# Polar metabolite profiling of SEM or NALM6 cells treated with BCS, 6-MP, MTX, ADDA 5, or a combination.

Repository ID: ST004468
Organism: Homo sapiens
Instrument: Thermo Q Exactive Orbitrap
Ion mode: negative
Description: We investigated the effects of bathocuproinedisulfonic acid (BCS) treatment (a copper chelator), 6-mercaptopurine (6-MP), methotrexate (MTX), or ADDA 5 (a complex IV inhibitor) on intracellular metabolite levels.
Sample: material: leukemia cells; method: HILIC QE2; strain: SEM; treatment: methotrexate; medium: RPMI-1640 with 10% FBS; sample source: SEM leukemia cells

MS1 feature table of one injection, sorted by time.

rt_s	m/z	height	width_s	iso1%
668	367.487	5.6e5	12	-
668	457.996	5.0e5	18	-
668	282.020	4.9e5	11	22
668	427.026	3.9e5	11	-
668	331.494	2.4e5	10	-
668	648.009	2.3e5	12	39
668	393.906	2.2e5	15	-
670	735.983	2.5e6	13	38
670	117.021	1.6e6	16	-
670	437.019	1.3e6	31	14
670	438.983	1.3e6	13	24
670	89.024	1.2e6	34	-
670	307.048	1.2e6	16	-
670	228.997	6.1e5	43	-
670	157.013	5.2e5	37	-
670	545.969	4.7e5	15	18
670	304.983	4.0e5	48	-
670	306.052	3.0e5	16	-
670	394.902	2.1e5	10	-
671	350.042	3.5e5	40	-
671	378.037	2.7e5	26	-
671	134.049	1.5e6	16	-
671	351.038	1.4e6	41	13
671	392.904	1.2e6	15	-
671	279.053	1.0e6	31	11
671	264.474	8.1e5	10	19
671	72.993	7.6e5	10	-
671	71.014	4.3e5	13	-
671	96.960	3.6e5	10	-
671	516.974	2.7e5	8	42
671	367.988	2.3e5	9	-
671	278.057	2.2e5	24	-
671	587.981	2.2e5	16	-
671	273.025	2.1e5	20	-
672	647.007	7.6e5	11	-
673	456.993	3.0e6	19	-
673	415.037	1.4e6	20	16
673	88.988	1.4e6	34	-
673	534.970	7.1e5	13	23
673	78.959	6.2e5	16	-
673	422.994	5.0e5	22	-
673	567.054	2.3e5	13	-
674	135.036	2.0e6	16	-
674	529.956	1.1e6	15	10
674	402.996	7.7e5	13	-
674	135.038	7.6e5	18	-
674	303.036	2.9e5	19	-
675	423.000	3.6e5	25	-
676	363.069	2.3e6	29	18
676	379.033	1.0e6	31	-
676	423.047	3.6e5	21	-
676	423.062	2.4e5	19	-
676	571.092	2.1e5	21	-
676	422.791	2.1e5	19	-
677	266.052	3.3e5	14	-
678	362.085	1.6e6	31	-
679	156.032	5.0e5	26	-
679	176.021	2.3e5	12	-
680	261.073	3.5e5	13	-
680	363.038	3.0e5	19	-
680	104.036	2.7e5	13	-
680	369.013	2.2e5	12	-
681	363.087	2.2e5	28	-
682	291.084	1.5e6	37	10
682	309.047	3.5e5	14	-
683	333.058	2.5e5	11	-
683	335.074	2.5e6	13	12
683	368.009	1.1e6	14	-
683	317.016	3.2e5	13	-
683	190.037	2.5e5	52	-
684	132.032	1.6e6	12	-
684	175.037	1.1e6	12	-
684	71.014	2.8e5	7	-
686	357.971	6.0e5	16	-
686	241.013	4.9e5	12	-
686	94.981	2.8e6	88	-
686	99.009	4.9e5	13	-
686	254.992	2.0e5	10	-
687	201.053	2.4e6	13	7
687	261.949	9.1e5	16	-
687	478.085	2.8e5	24	-
687	372.004	2.3e5	16	-
687	245.042	2.0e5	15	-
689	417.060	3.0e5	9	19
690	96.960	6.3e5	19	-
690	134.990	4.0e5	25	-
692	128.000	2.2e6	19	-
692	341.073	8.9e5	12	14
692	88.004	3.8e5	97	-
692	459.001	2.0e5	41	-
693	285.073	7.2e5	11	12
693	135.026	6.1e5	16	-
693	214.017	2.1e5	30	-
695	451.074	3.3e5	15	22
695	303.084	1.1e6	10	14
695	206.032	1.0e6	15	-
696	404.029	1.7e6	18	14
696	359.074	1.3e6	15	-
696	421.043	8.9e5	18	-
696	134.047	7.1e5	13	9
696	402.012	3.1e5	13	-
696	71.014	2.3e5	37	-
696	158.011	2.0e5	41	-
698	237.026	3.7e5	23	-
698	246.991	2.3e5	9	-
699	334.011	1.2e6	12	-
699	334.023	3.9e5	9	-
699	149.011	9.0e5	12	-
699	403.032	4.1e5	18	-
699	368.977	2.4e5	10	-
699	316.012	2.0e5	6	-
700	235.047	5.4e5	14	-
700	360.058	5.1e5	19	13
701	188.021	6.7e5	37	-
701	263.022	6.0e5	11	11
702	488.051	2.9e5	16	32
702	365.018	2.1e5	10	10
702	135.037	4.6e5	10	-
702	263.052	3.8e5	12	-
702	423.040	3.1e5	16	-
702	135.039	2.0e5	13	-
704	219.063	5.5e5	13	-
704	183.042	2.9e5	15	-
705	344.074	3.1e5	16	-
705	440.999	3.5e5	12	20
705	517.998	2.6e5	27	-
705	179.021	2.6e5	10	-
705	146.019	2.2e5	40	-
705	336.077	2.2e5	13	25
705	265.057	2.0e5	9	-
707	337.023	6.0e5	9	-
707	348.058	3.2e5	31	-
707	473.069	2.2e5	24	-
708	88.988	2.8e6	13	-
708	424.042	2.2e6	9	-
708	100.988	1.6e6	6	-
708	409.100	8.9e5	18	18
708	406.044	7.6e5	12	13
708	381.049	2.1e5	12	-
708	266.088	2.1e5	12	-
709	439.035	2.8e5	10	21
709	570.108	2.3e5	12	21
710	424.055	1.0e6	18	-
710	267.036	9.0e5	12	13
710	313.005	5.8e5	42	-
710	365.037	3.2e5	11	-
710	405.048	2.5e5	9	-
710	354.068	2.5e5	13	-
710	165.097	2.4e5	6	-
710	417.053	2.2e5	9	-
710	383.065	2.0e5	8	-
711	381.079	8.3e5	19	19
711	579.964	2.4e5	22	-
711	426.058	2.5e6	9	-
711	87.009	1.8e6	19	-
711	290.100	6.0e5	16	15
711	441.051	5.2e5	12	10
711	572.124	5.1e5	10	20
711	318.095	4.1e5	15	22
711	460.052	3.9e5	15	-
712	279.036	2.9e5	11	-
713	147.031	2.8e6	21	7
713	129.021	2.2e6	9	-
713	96.960	1.3e6	22	-
713	89.991	1.1e6	6	-
713	578.961	9.9e5	22	-
713	443.014	7.1e5	16	-
713	304.000	6.4e5	9	-
713	88.991	2.3e5	6	-
714	304.996	2.6e6	9	9
714	201.053	1.8e6	21	-
714	233.012	7.7e5	10	3
714	345.058	5.5e5	30	-
714	262.025	3.0e5	13	-
714	338.967	2.6e5	12	-
715	546.988	2.2e5	20	-
716	306.016	2.8e6	13	-
716	296.026	4.8e5	18	-
716	99.009	4.5e5	240	-
716	161.028	3.2e5	13	-
716	410.991	2.6e5	12	-
717	336.058	7.7e5	20	-
717	129.021	1.9e6	61	6
717	263.022	1.3e6	13	9
717	242.031	7.8e5	13	11
717	418.960	6.5e5	16	20
717	245.011	6.0e5	15	-
717	340.982	5.0e5	15	-
717	204.981	4.8e5	12	-
717	202.942	4.2e5	15	-
717	320.995	2.5e5	10	-
717	229.084	2.4e5	17	-
718	235.027	4.3e5	15	-
719	322.972	1.8e6	15	10
719	96.960	1.8e6	6	-
719	128.970	1.4e6	13	14
719	290.948	1.2e6	12	16
719	200.954	6.4e5	13	-
719	245.042	2.4e5	16	-
720	226.933	6.6e5	13	-
